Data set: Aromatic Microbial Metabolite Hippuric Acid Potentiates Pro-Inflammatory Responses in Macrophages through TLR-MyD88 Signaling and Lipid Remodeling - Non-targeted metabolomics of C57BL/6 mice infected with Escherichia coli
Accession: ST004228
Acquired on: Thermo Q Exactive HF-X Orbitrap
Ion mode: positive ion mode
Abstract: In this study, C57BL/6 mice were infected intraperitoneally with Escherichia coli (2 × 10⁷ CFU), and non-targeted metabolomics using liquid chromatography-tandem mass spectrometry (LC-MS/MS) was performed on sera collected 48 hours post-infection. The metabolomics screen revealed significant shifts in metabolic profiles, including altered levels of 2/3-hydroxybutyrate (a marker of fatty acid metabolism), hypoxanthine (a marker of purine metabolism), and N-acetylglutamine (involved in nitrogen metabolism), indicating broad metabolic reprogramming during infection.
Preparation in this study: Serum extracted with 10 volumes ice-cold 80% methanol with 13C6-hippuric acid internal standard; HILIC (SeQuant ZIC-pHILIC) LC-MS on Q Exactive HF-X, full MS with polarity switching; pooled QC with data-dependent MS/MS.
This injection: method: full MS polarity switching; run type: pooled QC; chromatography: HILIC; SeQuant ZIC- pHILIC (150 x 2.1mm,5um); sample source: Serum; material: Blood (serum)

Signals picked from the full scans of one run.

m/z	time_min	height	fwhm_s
373.0989	1.97	4.2e5	43
260.1498	1.97	3.7e5	19
246.1706	1.97	3.5e5	12
290.1605	1.97	2.9e5	17
257.1501	1.99	4.9e5	7
101.0713	1.99	3.1e5	8
85.0650	1.99	3.0e5	7
224.1287	2.01	3.2e6	19
326.3787	2.01	7.7e5	8
112.0873	2.01	7.3e5	17
239.1067	2.01	5.0e5	7
176.9717	2.01	4.9e5	6
161.0965	2.01	3.9e5	48
128.0710	2.01	3.6e5	10
85.0763	2.01	3.3e5	11
58.0652	2.01	3.2e5	7
102.0665	2.01	2.9e5	21
53.0231	2.03	1.3e6	16
53.0235	2.03	1.1e6	16
144.9826	2.03	9.8e5	22
369.3524	2.03	9.4e5	9
213.0954	2.03	7.2e5	11
355.2849	2.03	4.6e5	45
148.0972	2.03	4.3e5	10
357.3006	2.03	3.9e5	9
147.0808	2.03	3.7e5	18
213.0929	2.03	3.6e5	19
168.0694	2.03	3.3e5	16
260.1862	2.03	3.1e5	47
126.0553	2.03	2.8e5	22
120.0659	2.03	2.8e5	8
88.0760	2.04	3.9e6	20
122.0815	2.04	1.5e6	21
111.0669	2.04	4.4e5	13
229.1440	2.04	3.2e5	40
315.1589	2.06	6.8e5	13
90.0917	2.06	6.1e5	17
87.0556	2.06	3.1e5	10
212.1056	2.06	2.9e5	7
241.1439	2.06	2.6e5	6
234.0776	2.08	1.6e6	16
61.0400	2.08	1.5e6	26
212.0903	2.08	9.1e5	16
99.0808	2.08	2.7e5	29
235.1699	2.08	2.6e5	35
151.0969	2.10	4.6e6	6
75.0555	2.10	3.0e5	15
59.0607	2.12	2.0e6	167
212.0910	2.12	7.4e5	12
574.3184	2.12	3.2e5	24
339.3458	2.12	2.9e5	34
198.0532	2.14	4.9e6	21
363.2172	2.16	2.8e5	29
118.0866	2.19	5.4e6	12
502.3294	2.21	2.9e5	10
123.0556	2.23	3.0e6	6
496.3239	2.23	6.7e5	11
242.1756	2.23	3.8e5	44
496.3106	2.23	3.1e5	18
153.1278	2.23	3.0e5	36
116.1073	2.23	2.7e5	27
462.1474	2.23	2.7e5	35
326.1434	2.25	4.0e5	49
299.0799	2.29	3.1e5	41
151.0969	2.31	4.5e6	10
253.1552	2.32	7.7e5	59
257.1856	2.32	2.7e5	35
520.3227	2.34	5.1e5	16
295.1962	2.34	3.3e5	4
330.1706	2.34	3.2e5	41
333.2066	2.34	3.0e5	30
121.0652	2.38	3.0e5	19
401.3465	2.42	4.0e5	13
524.3945	2.42	3.7e5	12
131.0706	2.42	2.8e5	21
485.2908	2.42	2.8e5	21
416.2286	2.42	2.8e5	41
382.2060	2.42	2.6e5	31
496.3131	2.44	4.9e5	16
363.1921	2.44	3.0e5	32
496.3744	2.44	2.9e5	13
496.2517	2.44	2.7e5	10
329.0057	2.46	4.1e5	46
400.2451	2.46	2.9e5	21
221.6720	2.47	1.0e6	29
185.1290	2.47	9.8e5	48
262.1655	2.47	3.5e5	40
211.0970	2.47	2.8e5	43
237.1854	2.47	2.6e5	12
243.1022	2.49	2.8e5	32
198.0531	2.51	4.7e6	20
221.1703	2.53	4.5e6	27
429.0896	2.53	3.3e5	31
79.0215	2.53	3.0e5	37
730.4644	2.53	2.9e5	16
241.1439	2.53	2.7e5	25
114.0917	2.55	6.6e6	43
383.2183	2.55	3.4e5	44
240.1527	2.55	3.0e5	55
138.0917	2.55	2.8e5	31
272.1861	2.57	2.8e6	26
267.1725	2.57	4.5e5	32
399.2513	2.57	4.3e5	54
265.1965	2.57	3.5e5	8
464.2838	2.57	3.1e5	43
246.2069	2.59	6.0e6	31
174.1493	2.59	3.5e6	36
498.8045	2.59	3.4e5	25
496.2524	2.59	2.6e5	8
295.1959	2.60	3.7e5	18
219.1748	2.60	3.1e5	40
441.7889	2.62	6.7e5	34
192.0694	2.64	6.4e5	20
441.3329	2.64	3.8e5	29
99.0807	2.64	2.8e5	6
218.1110	2.64	2.6e5	40
147.0557	2.66	4.4e5	38
496.4295	2.66	3.1e5	16
244.1912	2.66	2.9e5	19
175.0871	2.68	6.1e5	26
327.0086	2.68	4.6e5	72
497.3650	2.68	3.1e5	28
400.2449	2.68	2.6e5	9
357.2792	2.70	3.4e5	32
222.1737	2.70	3.1e5	11
256.8511	2.72	6.9e5	11
427.3619	2.72	5.7e5	18
224.0381	2.72	3.4e5	37
531.3107	2.72	3.4e5	24
213.1531	2.72	3.2e5	16
500.2777	2.72	3.2e5	24
337.2741	2.72	3.1e5	9
149.1176	2.74	2.9e6	38
480.2788	2.74	2.2e6	37
482.3250	2.74	2.1e6	35
166.1442	2.74	1.3e6	55
122.0967	2.74	8.7e5	15
508.3772	2.74	8.4e5	29
480.3094	2.74	8.1e5	20
498.2892	2.74	8.1e5	40
248.2225	2.74	8.0e5	28
136.1124	2.74	7.6e5	7
516.3000	2.74	7.6e5	28
313.1763	2.74	6.4e5	16
599.3912	2.74	4.0e5	24
322.2126	2.74	3.7e5	16
131.1070	2.74	3.4e5	27
333.2065	2.74	3.2e5	7
55.1484	2.75	4.9e6	48
124.0589	2.75	3.5e6	6
526.2937	2.75	3.3e6	30
533.3265	2.75	3.1e6	30
124.0850	2.75	1.9e6	47
400.3427	2.75	1.8e6	25
496.3577	2.75	1.4e6	39
482.3614	2.75	1.2e6	37
57.9265	2.75	8.8e5	47
398.3272	2.75	7.4e5	21
344.2801	2.75	6.4e5	9
60.4817	2.75	6.1e5	48
85.0648	2.75	5.4e5	4
485.3592	2.75	5.3e5	18
124.0873	2.75	4.4e5	32
256.1661	2.75	4.1e5	32
496.2515	2.75	3.4e5	17
136.0851	2.75	2.6e5	21
55.1479	2.77	6.7e6	38
494.3252	2.77	6.5e6	21
478.2937	2.77	2.9e6	22
502.2937	2.77	2.7e6	31
468.3095	2.77	2.0e6	15
83.0606	2.77	2.0e6	147
496.3620	2.77	1.7e6	27
462.2681	2.77	1.6e6	35
310.1782	2.77	1.5e6	6
520.3639	2.77	1.1e6	30
370.2958	2.77	1.1e6	24
424.3428	2.77	8.8e5	11
414.3219	2.77	7.6e5	6
496.3690	2.77	6.7e5	11
416.3375	2.77	6.5e5	9
246.1877	2.77	5.2e5	15
571.3601	2.77	5.1e5	19
368.2800	2.77	4.6e5	10
442.3535	2.77	4.5e5	17
343.2962	2.77	4.5e5	19
183.1133	2.77	4.1e5	13
496.4308	2.77	3.6e5	18
536.3360	2.77	3.1e5	8
584.3355	2.77	3.1e5	15
373.2743	2.79	6.4e6	4
180.0659	2.79	6.4e6	4
104.1073	2.79	4.9e6	38
251.0489	2.79	3.9e6	7
203.1784	2.79	3.9e6	6
150.0587	2.79	3.3e6	4
212.1497	2.79	3.3e6	46
105.0338	2.79	3.2e6	4
302.2152	2.79	3.2e6	4
167.1070	2.79	2.8e6	4
